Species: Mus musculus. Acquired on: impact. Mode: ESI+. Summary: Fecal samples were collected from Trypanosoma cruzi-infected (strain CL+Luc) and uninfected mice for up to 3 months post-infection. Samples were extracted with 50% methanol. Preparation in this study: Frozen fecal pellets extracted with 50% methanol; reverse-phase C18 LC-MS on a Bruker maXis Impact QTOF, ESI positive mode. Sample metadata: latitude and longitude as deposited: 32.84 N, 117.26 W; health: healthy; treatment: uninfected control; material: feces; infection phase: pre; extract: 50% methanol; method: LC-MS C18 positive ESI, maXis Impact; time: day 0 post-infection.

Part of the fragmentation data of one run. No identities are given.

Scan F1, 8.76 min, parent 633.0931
- MAJOR [20-100%]: 89.0633, 99.0843, 115.0803, 117.0942, 133.0893, 175.1362, 177.1131, 389.2492, 447.2881, 611.0711, 621.4114, 622.4255, 630.0757, 630.4200

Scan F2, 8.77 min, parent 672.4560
- MAJOR [20-100%]: 117.0947, 669.4511, 670.4573
- MINOR [0-20%]: 87.0477, 89.0660, 99.0852, 115.0797, 133.0908, 157.1248, 175.1363, 389.2520, 419.2614, 447.2932, 669.9503

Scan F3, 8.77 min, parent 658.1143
- MAJOR [20-100%]: 89.0641, 99.0846, 115.0780, 117.0954, 133.0891, 157.1258, 175.1346, 389.2496, 405.2453, 419.2603, 447.2940, 505.3290, 655.0920, 655.4406

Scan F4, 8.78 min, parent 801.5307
- MAJOR [20-100%]: 801.5295
- MINOR [0-20%]: 99.0853, 115.0791, 117.0944, 157.1269, 175.1366, 186.1273, 233.1754, 389.2533, 419.2253, 447.2961, 505.3352, 651.3908, 709.4350

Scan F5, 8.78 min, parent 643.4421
- MAJOR [20-100%]: 89.0646, 99.0842, 103.0439, 115.0791, 117.0947, 133.0906, 157.1266, 175.1357, 177.1149, 389.2538, 447.3005, 505.3354, 640.4232, 641.4327

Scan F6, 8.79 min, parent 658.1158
- MAJOR [20-100%]: 87.0489, 89.0642, 99.0846, 115.0783, 117.0942, 133.0910, 175.1360, 177.1158, 233.1768, 389.2534, 447.2924, 505.3341, 655.0893, 655.4238

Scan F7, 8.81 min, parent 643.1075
- MAJOR [20-100%]: 87.0483, 99.0844, 115.0797, 117.0944, 133.0890, 157.1255, 175.1376, 177.1144, 389.2479, 447.2920, 451.2202, 505.3315, 640.0828, 640.4175

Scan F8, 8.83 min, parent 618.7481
- MAJOR [20-100%]: 117.0956, 133.0893, 175.1371, 389.2492, 447.2926, 615.4069, 615.7393, 616.0750, 616.4047
- MINOR [0-20%]: 87.0486, 89.0650, 505.3325, 563.3792, 595.3255

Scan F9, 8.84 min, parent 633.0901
- MAJOR [20-100%]: 630.0814, 630.4165, 630.7506, 631.0842
- MINOR [0-20%]: 87.0483, 117.0951, 133.0907, 175.1342, 233.1764, 389.2515, 447.2955, 505.3316, 629.7340, 631.4138

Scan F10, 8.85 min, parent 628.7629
- MAJOR [20-100%]: 89.0650, 115.0779, 117.0939, 133.0891, 175.1370, 233.1768, 331.2079, 389.2503, 447.2917, 505.3366, 563.3721, 621.4240, 625.3925, 625.7365

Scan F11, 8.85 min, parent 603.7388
- MAJOR [20-100%]: 87.0490, 117.0950, 133.0937, 175.1365, 313.1981, 389.2532, 447.2932, 461.2768, 505.3375, 563.3777, 600.7280, 601.0615, 601.3950, 601.7263

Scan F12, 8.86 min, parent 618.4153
- MAJOR [20-100%]: 117.0935, 615.4044, 615.7394, 616.0760, 616.4084
- MINOR [0-20%]: 103.0427, 133.0898, 175.1354, 389.2516, 447.2885, 505.3282, 541.3278, 563.3766, 615.0582

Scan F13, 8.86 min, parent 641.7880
- MAJOR [20-100%]: 117.0946, 133.0903, 175.1352, 177.1137, 331.2087, 389.2525, 447.2933, 505.3307, 563.3765, 611.3647, 638.3824, 638.7142, 639.4063, 639.7464

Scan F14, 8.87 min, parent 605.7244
- MAJOR [20-100%]: 605.7266
- MINOR [0-20%]: 87.0490, 117.0946, 133.0889, 157.1264, 175.1349, 313.2019, 331.2100, 377.1802, 389.2531, 447.2939, 461.2748, 505.3326, 603.4005

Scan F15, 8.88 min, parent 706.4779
- MAJOR [20-100%]: 87.0484, 89.0630, 99.0852, 115.0797, 117.0951, 133.0896, 157.1253, 175.1358, 177.1154, 233.1751, 349.1853, 389.2474, 447.2889, 670.4622

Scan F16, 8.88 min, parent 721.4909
- MAJOR [20-100%]: 87.0480, 89.0634, 99.0837, 115.0796, 117.0945, 133.0896, 144.0805, 157.1257, 175.1351, 177.1144, 479.2846, 535.3344, 718.4691, 721.4905

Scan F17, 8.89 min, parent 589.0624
- MAJOR [20-100%]: 115.0788, 117.0945, 175.1349, 299.1401, 300.1397, 301.1552, 333.1588, 389.2494, 447.2942, 505.3378, 586.0479, 586.3828, 586.7211, 587.5470

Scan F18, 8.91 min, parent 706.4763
- MAJOR [20-100%]: 87.0477, 89.0657, 99.0852, 115.0789, 117.0948, 133.0894, 144.0818, 157.1264, 175.1348, 177.1152, 377.2159, 697.4378, 703.4625, 706.4680

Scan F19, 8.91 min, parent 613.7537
- MAJOR [20-100%]: 117.0935, 133.0885, 175.1360, 177.1136, 331.2084, 349.1863, 355.0714, 389.2524, 447.2910, 505.3303, 563.3713, 581.3513, 611.3925, 611.8889

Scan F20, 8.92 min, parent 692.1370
- MAJOR [20-100%]: 87.0491, 99.0837, 115.0794, 117.0944, 133.0883, 157.1254, 175.1359, 177.1149, 233.1771, 389.2519, 447.2880, 563.3742, 621.4260, 688.7794

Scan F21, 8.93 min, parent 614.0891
- MAJOR [20-100%]: 89.0657, 99.0842, 117.0949, 133.0890, 144.0808, 175.1358, 355.0720, 389.2525, 407.2252, 447.2928, 505.3296, 563.3737, 581.3539, 611.3912

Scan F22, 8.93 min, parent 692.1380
- MAJOR [20-100%]: 89.0641, 99.0838, 115.0785, 117.0947, 133.0892, 157.1241, 175.1357, 177.1139, 233.1762, 389.2477, 447.2907, 621.4168, 639.3992, 688.7834

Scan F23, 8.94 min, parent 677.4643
- MAJOR [20-100%]: 99.0846, 115.0793, 117.0945, 133.0891, 157.1251, 175.1370, 177.1159, 233.1774, 389.2518, 405.2507, 447.2931, 505.3322, 674.0917, 674.4435

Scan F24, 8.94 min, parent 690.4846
- MAJOR [20-100%]: 87.0489, 99.0847, 115.0797, 117.0942, 133.0893, 157.1256, 175.1358, 177.1163, 233.1766, 447.2886, 505.3298, 687.4216, 688.4385, 688.7804

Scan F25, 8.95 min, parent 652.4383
- MAJOR [20-100%]: 99.0861, 103.0417, 115.0785, 117.0955, 133.0898, 157.1254, 175.1353, 505.2980, 505.3378, 621.4150, 649.4246, 649.7587, 650.0801, 650.7581

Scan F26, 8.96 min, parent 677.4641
- MAJOR [20-100%]: 87.0493, 89.0646, 99.0848, 115.0803, 117.0956, 133.0891, 157.1255, 175.1366, 177.1153, 391.2327, 393.2088, 447.2950, 505.3351, 674.4423

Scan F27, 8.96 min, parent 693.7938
- MAJOR [20-100%]: 693.7904
- MINOR [0-20%]: 87.0476, 99.0840, 115.0787, 117.0946, 133.0895, 157.1247, 166.0943, 175.1353, 389.2462, 447.2914, 505.3342, 563.3777, 679.4609

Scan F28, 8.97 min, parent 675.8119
- MAJOR [20-100%]: 87.0485, 89.0637, 99.0847, 115.0798, 117.0945, 133.0898, 157.1265, 175.1367, 177.1164, 405.2533, 447.2855, 593.3819, 672.7380, 673.4388

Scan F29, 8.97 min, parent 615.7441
- MAJOR [20-100%]: 615.7420
- MINOR [0-20%]: 87.0494, 117.0953, 175.1362, 313.1983, 331.2122, 349.1867, 371.2376, 389.2517, 407.2229, 447.2914, 505.3312, 563.3698, 564.3746

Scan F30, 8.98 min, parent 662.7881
- MAJOR [20-100%]: 89.0633, 115.0803, 117.0947, 133.0896, 157.1249, 175.1354, 177.1146, 233.1763, 333.1898, 389.2502, 447.2909, 659.4310, 659.7628, 660.1029

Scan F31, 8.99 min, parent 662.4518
- MAJOR [20-100%]: 87.0487, 89.0636, 99.0844, 115.0788, 117.0948, 133.0902, 157.1243, 175.1352, 389.2483, 447.2818, 505.3347, 659.4346, 659.7681, 660.0977

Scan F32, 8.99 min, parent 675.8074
- MAJOR [20-100%]: 87.0485, 89.0648, 115.0793, 117.0950, 133.0882, 157.1240, 175.1359, 177.1150, 233.1775, 389.2500, 505.3332, 563.3726, 621.4160, 674.1031

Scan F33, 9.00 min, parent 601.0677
- MAJOR [20-100%]: 601.0618
- MINOR [0-20%]: 117.0959, 175.1348, 313.2013, 331.2119, 371.2383, 389.2528, 425.2615, 447.2903, 448.3014, 505.3308, 541.3456, 563.3718, 595.3665

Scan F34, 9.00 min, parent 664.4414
- MAJOR [20-100%]: 664.4387
- MINOR [0-20%]: 89.0645, 99.0845, 117.0945, 133.0899, 157.1257, 175.1372, 177.1162, 389.2528, 447.2865, 505.3322, 661.4250, 661.7490, 662.0928

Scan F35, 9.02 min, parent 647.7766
- MAJOR [20-100%]: 99.0853, 117.0941, 133.0892, 157.1242, 175.1371, 177.1152, 391.2299, 405.2468, 447.2929, 505.3301, 563.3711, 644.7475, 645.0888, 645.4219

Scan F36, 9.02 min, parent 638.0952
- MAJOR [20-100%]: 87.0470, 117.0947, 157.1255, 175.1359, 389.2541, 447.2916, 505.3381, 621.4150, 634.7537, 635.0850, 635.4193, 635.7553
- MINOR [0-20%]: 133.0893, 563.3759

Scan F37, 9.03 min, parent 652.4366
- MAJOR [20-100%]: 649.4282, 649.7625, 650.0958, 650.4303
- MINOR [0-20%]: 117.0952, 133.0889, 175.1364, 233.1774, 389.2506, 447.2972, 505.3339, 563.3765, 649.0842, 650.7649

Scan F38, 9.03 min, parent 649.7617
- MAJOR [20-100%]: 649.7607
- MINOR [0-20%]: 89.0641, 99.0848, 115.0792, 117.0945, 133.0886, 175.1356, 389.2505, 447.2907, 505.3354, 563.3702, 565.3561, 646.7467, 647.4080

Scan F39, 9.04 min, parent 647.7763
- MAJOR [20-100%]: 87.0473, 89.0639, 99.0852, 115.0791, 117.0945, 133.0890, 157.1255, 175.1348, 389.2533, 447.2896, 505.3305, 563.3752, 644.7482, 645.0852

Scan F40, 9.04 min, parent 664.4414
- MAJOR [20-100%]: 664.4380
- MINOR [0-20%]: 115.0785, 117.0956, 133.0887, 144.0815, 157.1247, 175.1346, 389.2529, 433.2737, 437.2389, 447.2917, 505.3326, 563.3765, 621.4197

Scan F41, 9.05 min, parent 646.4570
- MAJOR [20-100%]: 99.0843, 117.0942, 133.0888, 175.1374, 177.1146, 233.1756, 389.2483, 447.2903, 505.3318, 621.4093, 643.0547, 643.3989, 644.0837, 644.4258

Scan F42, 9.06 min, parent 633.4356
- MAJOR [20-100%]: 87.0483, 99.0845, 117.0938, 133.0887, 157.1244, 175.1354, 389.2469, 447.2926, 505.3361, 563.3719, 630.0780, 630.4167, 630.7543, 631.9075

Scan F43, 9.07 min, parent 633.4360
- MAJOR [20-100%]: 89.0646, 115.0778, 117.0954, 133.0877, 175.1358, 177.1153, 233.1757, 389.2489, 405.2506, 447.2976, 505.3280, 630.4162, 630.7465, 631.9099

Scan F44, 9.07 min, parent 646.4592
- MAJOR [20-100%]: 99.0848, 115.0792, 117.0955, 133.0886, 175.1349, 389.2490, 447.2968, 505.3332, 563.3783, 621.4186, 643.3911, 644.0821, 644.4204, 644.7542

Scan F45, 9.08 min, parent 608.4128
- MAJOR [20-100%]: 87.0499, 115.0792, 117.0966, 175.1369, 233.1776, 313.1996, 389.2538, 447.2935, 505.3284, 506.3304, 605.4072, 605.7356, 606.0718, 606.4003

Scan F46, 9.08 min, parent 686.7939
- MAJOR [20-100%]: 87.0486, 99.0850, 115.0791, 117.0953, 133.0891, 175.1367, 664.4406, 683.4423, 683.7802, 683.9423, 684.1063, 684.4496, 684.7577, 685.2181

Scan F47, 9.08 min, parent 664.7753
- MAJOR [20-100%]: 117.0956, 389.2551, 447.2932, 505.3365, 664.7744
- MINOR [0-20%]: 133.0902, 175.1358, 433.2621, 437.2351, 491.3055, 549.3431, 563.3760, 611.3656, 621.4152

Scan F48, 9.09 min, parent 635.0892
- MAJOR [20-100%]: 635.0891
- MINOR [0-20%]: 99.0838, 115.0787, 117.0949, 133.0892, 175.1356, 349.1830, 389.2504, 447.2942, 505.3320, 563.3743, 621.4180, 632.1571, 632.4088

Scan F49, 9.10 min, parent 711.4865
- MAJOR [20-100%]: 87.0491, 89.0638, 99.0843, 115.0790, 117.0955, 133.0883, 157.1243, 175.1358, 177.1156, 233.1783, 505.3248, 667.4229, 708.1288, 708.4655

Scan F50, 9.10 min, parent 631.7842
- MAJOR [20-100%]: 89.0638, 117.0948, 133.0894, 175.1356, 177.1154, 233.1776, 389.2528, 447.2924, 505.3296, 563.3715, 621.4220, 629.4047, 629.7414, 630.0796

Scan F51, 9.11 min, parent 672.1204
- MAJOR [20-100%]: 117.0958, 175.1369, 649.7589, 669.0984, 669.4320, 669.9350, 670.0764, 670.4387
- MINOR [0-20%]: 103.0432, 133.0886, 389.2527, 649.4333, 650.1013, 668.7635

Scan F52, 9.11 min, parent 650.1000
- MAJOR [20-100%]: 447.2929, 650.0988
- MINOR [0-20%]: 99.0844, 117.0945, 175.1355, 177.1161, 313.1994, 389.2520, 393.2098, 411.2508, 505.3344, 563.3738, 621.4131, 648.4422

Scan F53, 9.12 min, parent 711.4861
- MAJOR [20-100%]: 87.0494, 89.0650, 99.0846, 115.0792, 117.0945, 133.0897, 157.1258, 175.1358, 177.1151, 233.1780, 623.3984, 695.4543, 708.1383, 708.4662

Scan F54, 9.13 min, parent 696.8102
- MAJOR [20-100%]: 89.0648, 99.0849, 115.0792, 117.0945, 133.0885, 157.1264, 175.1363, 177.1153, 233.1777, 435.2531, 447.2730, 667.4219, 693.4507, 693.7866

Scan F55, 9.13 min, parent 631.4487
- MAJOR [20-100%]: 117.0949, 133.0891, 157.1257, 175.1359, 233.1755, 313.2030, 331.2098, 349.1862, 389.2522, 447.2902, 505.3323, 563.3754, 629.4126, 629.7436

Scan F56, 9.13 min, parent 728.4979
- MAJOR [20-100%]: 728.4982
- MINOR [0-20%]: 117.0942, 133.0889, 157.1238, 166.0945, 175.1356, 186.1279, 331.2074, 389.2525, 447.2959, 505.3334, 563.3765, 621.4196, 679.4601

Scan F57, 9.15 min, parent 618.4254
- MAJOR [20-100%]: 117.0949, 175.1375, 177.1168, 305.1584, 331.2145, 363.2011, 371.2412, 389.2517, 421.2468, 447.2937, 505.3324, 537.3245, 563.3771, 615.4087

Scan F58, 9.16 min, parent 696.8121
- MAJOR [20-100%]: 89.0651, 99.0853, 115.0798, 117.0945, 133.0891, 157.1252, 175.1355, 177.1146, 233.1761, 405.2435, 463.2855, 505.3299, 593.3828, 667.4274

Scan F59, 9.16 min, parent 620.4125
- MAJOR [20-100%]: 620.4123
- MINOR [0-20%]: 117.0946, 133.0888, 175.1360, 305.1585, 313.1987, 389.2509, 429.2854, 447.2929, 454.2831, 483.3098, 505.3322, 563.3773, 595.3729

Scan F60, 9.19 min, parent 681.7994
- MAJOR [20-100%]: 87.0488, 99.0844, 115.0803, 117.0945, 133.0887, 175.1372, 177.1162, 389.2390, 505.3271, 563.3776, 637.4087, 678.7795, 679.4533, 679.6927

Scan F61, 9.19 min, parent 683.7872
- MAJOR [20-100%]: 683.7872
- MINOR [0-20%]: 89.0640, 99.0845, 115.0784, 117.0948, 133.0891, 144.0815, 175.1360, 349.1838, 389.2477, 447.2852, 505.3345, 621.4179, 681.4393

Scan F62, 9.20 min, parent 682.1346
- MAJOR [20-100%]: 99.0843, 115.0803, 117.0946, 133.0890, 157.1255, 175.1354, 177.1152, 233.1776, 389.2508, 447.2933, 505.3314, 563.3701, 679.1163, 679.4545

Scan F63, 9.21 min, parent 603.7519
- MAJOR [20-100%]: 117.0938, 133.0892, 157.1084, 175.1351, 186.1257, 313.2007, 331.2116, 389.2522, 403.2473, 432.2752, 447.2958, 493.2980, 505.3374, 563.3750

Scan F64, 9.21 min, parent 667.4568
- MAJOR [20-100%]: 87.0490, 89.0635, 99.0845, 115.0785, 117.0952, 133.0894, 157.1263, 175.1362, 177.1164, 389.2517, 419.2638, 447.2966, 505.3402, 664.4348

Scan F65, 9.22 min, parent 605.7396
- MAJOR [20-100%]: 605.7355
- MINOR [0-20%]: 115.0804, 117.0941, 175.1359, 255.1581, 313.1993, 377.2161, 389.2521, 435.2571, 447.2930, 448.2942, 505.3372, 563.3732, 603.4049

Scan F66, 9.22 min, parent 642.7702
- MAJOR [20-100%]: 115.0791, 117.0947, 175.1365, 177.1170, 313.1988, 389.2540, 447.2938, 505.3348, 563.3761, 639.4209, 639.7586, 640.0956, 640.4150, 640.9111

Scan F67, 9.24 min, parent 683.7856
- MAJOR [20-100%]: 683.7854
- MINOR [0-20%]: 99.0847, 117.0944, 133.0896, 175.1356, 177.1163, 389.2497, 447.2935, 505.3327, 549.3510, 563.3778, 621.4161, 669.3969, 679.4600

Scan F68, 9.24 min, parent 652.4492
- MAJOR [20-100%]: 87.0490, 89.0647, 99.0849, 115.0786, 117.0945, 133.0895, 157.1256, 175.1361, 177.1151, 447.2901, 505.3309, 649.4305, 649.7629, 650.0963

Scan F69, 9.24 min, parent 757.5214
- MAJOR [20-100%]: 757.5209
- MINOR [0-20%]: 117.0945, 157.1068, 157.1240, 175.1360, 186.1273, 233.1772, 389.2512, 447.2946, 505.3360, 563.3785, 621.4169, 679.4587, 737.5040

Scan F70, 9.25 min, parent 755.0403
- MAJOR [20-100%]: 99.0850, 115.0792, 117.0951, 157.1059, 157.1259, 175.1358, 233.1774, 389.2509, 447.2932, 505.3347, 563.3757, 621.4189, 679.4616, 737.5002

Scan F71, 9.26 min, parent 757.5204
- MAJOR [20-100%]: 757.5205
- MINOR [0-20%]: 117.0948, 157.1074, 175.1357, 186.1277, 233.1772, 389.2525, 447.2929, 505.3352, 563.3768, 621.4175, 622.4200, 679.4607, 737.5048

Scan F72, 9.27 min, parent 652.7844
- MAJOR [20-100%]: 89.0641, 117.0943, 133.0893, 157.1247, 175.1347, 233.1766, 389.2505, 447.2947, 491.3170, 505.3287, 563.3704, 621.4131, 649.4219, 649.7635

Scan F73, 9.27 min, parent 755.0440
- MAJOR [20-100%]: 99.0846, 115.0796, 117.0949, 157.1248, 175.1358, 186.1269, 233.1786, 389.2510, 447.2929, 505.3360, 563.3752, 621.4207, 679.4591, 737.5026

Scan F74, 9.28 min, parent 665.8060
- MAJOR [20-100%]: 117.0954, 133.0889, 157.1247, 175.1352, 233.1750, 389.2519, 393.2085, 447.2897, 505.3348, 563.3773, 621.4202, 663.4308, 663.7659, 664.1015

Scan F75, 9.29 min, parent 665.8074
- MAJOR [20-100%]: 87.0494, 117.0950, 133.0897, 175.1351, 389.2519, 393.2132, 447.2932, 505.3318, 563.3792, 621.4194, 625.3773, 663.4307, 663.7673, 664.1022

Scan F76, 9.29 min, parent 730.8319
- MAJOR [20-100%]: 87.0489, 89.0643, 99.0843, 115.0794, 117.0951, 133.0897, 157.1267, 175.1355, 177.1162, 233.1793, 727.4706, 727.8120, 728.4958, 728.9988

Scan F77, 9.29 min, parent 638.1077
- MAJOR [20-100%]: 117.0947, 133.0887, 157.1276, 175.1360, 291.2212, 389.2489, 447.2919, 505.3349, 563.3715, 621.4109, 635.4121, 635.6636, 635.9125, 636.1671

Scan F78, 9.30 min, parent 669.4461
- MAJOR [20-100%]: 669.4449
- MINOR [0-20%]: 87.0489, 99.0838, 117.0944, 133.0878, 175.1344, 389.2501, 393.2096, 447.2921, 469.2907, 505.3339, 563.3802, 621.4205, 625.3781

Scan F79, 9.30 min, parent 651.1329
- MAJOR [20-100%]: 99.0842, 117.0944, 133.0884, 175.1361, 313.2012, 389.2487, 447.2887, 505.3326, 563.3717, 621.4167, 648.0587, 648.7571, 649.0903, 649.4275

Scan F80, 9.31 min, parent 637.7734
- MAJOR [20-100%]: 87.0482, 115.0798, 117.0948, 133.0900, 175.1361, 233.1778, 389.2538, 447.2942, 505.3339, 563.3777, 621.4167, 635.4124, 635.6625, 635.9123

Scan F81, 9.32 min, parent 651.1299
- MAJOR [20-100%]: 117.0945, 133.0889, 175.1360, 233.1785, 349.1842, 389.2479, 447.2889, 505.3290, 563.3776, 621.4153, 639.3898, 648.7561, 649.0909, 649.4269

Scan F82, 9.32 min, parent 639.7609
- MAJOR [20-100%]: 639.7598
- MINOR [0-20%]: 117.0942, 157.1246, 175.1353, 177.1161, 186.1250, 363.1998, 371.2426, 389.2510, 447.2921, 454.2845, 505.3333, 563.3773, 621.4188

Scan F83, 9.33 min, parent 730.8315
- MAJOR [20-100%]: 87.0484, 89.0655, 99.0841, 115.0788, 117.0946, 133.0896, 157.1256, 175.1358, 177.1147, 233.1789, 681.4385, 727.1407, 727.4699, 727.8023

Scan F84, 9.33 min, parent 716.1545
- MAJOR [20-100%]: 87.0487, 89.0646, 99.0849, 115.0786, 117.0945, 133.0891, 157.1265, 175.1357, 177.1147, 233.1764, 711.4470, 712.4573, 713.1325, 713.4665

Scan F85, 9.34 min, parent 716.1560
- MAJOR [20-100%]: 87.0479, 89.0648, 99.0843, 115.0784, 117.0945, 133.0886, 157.1250, 175.1360, 177.1140, 233.1753, 393.2104, 505.3316, 695.4495, 713.1331

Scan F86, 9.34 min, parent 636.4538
- MAJOR [20-100%]: 117.0944, 157.1245, 175.1356, 233.1754, 363.1988, 389.2525, 447.2940, 505.3357, 563.3737, 595.3666, 621.4202, 634.0811, 634.4125, 634.7490

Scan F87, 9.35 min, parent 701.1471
- MAJOR [20-100%]: 117.0942, 175.1357, 698.1249, 698.4548, 698.9545, 699.4543
- MINOR [0-20%]: 89.0648, 99.0844, 133.0892, 157.1248, 177.1149, 233.1762, 463.2874, 698.7917

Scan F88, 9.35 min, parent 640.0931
- MAJOR [20-100%]: 447.2934, 640.0925
- MINOR [0-20%]: 117.0937, 175.1362, 331.2123, 363.1985, 389.2505, 454.2821, 483.3036, 505.3337, 563.3744, 621.4189, 637.4290, 637.6776

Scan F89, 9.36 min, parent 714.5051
- MAJOR [20-100%]: 87.0486, 89.0637, 99.0846, 117.0943, 133.0893, 157.1256, 175.1352, 177.1147, 233.1774, 447.2932, 711.4315, 712.1219, 712.4656, 712.7997

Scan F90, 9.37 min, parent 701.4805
- MAJOR [20-100%]: 117.0943, 133.0889, 157.1256, 175.1356, 698.4509, 698.9542, 699.4585
- MINOR [0-20%]: 87.0480, 99.0851, 115.0772, 177.1152, 233.1763, 447.2909, 651.4299

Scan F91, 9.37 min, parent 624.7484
- MAJOR [20-100%]: 624.7481
- MINOR [0-20%]: 117.0952, 133.0887, 175.1363, 233.1760, 313.1985, 331.2117, 377.2150, 389.2517, 447.2921, 505.3329, 563.3784, 621.4181, 622.0281
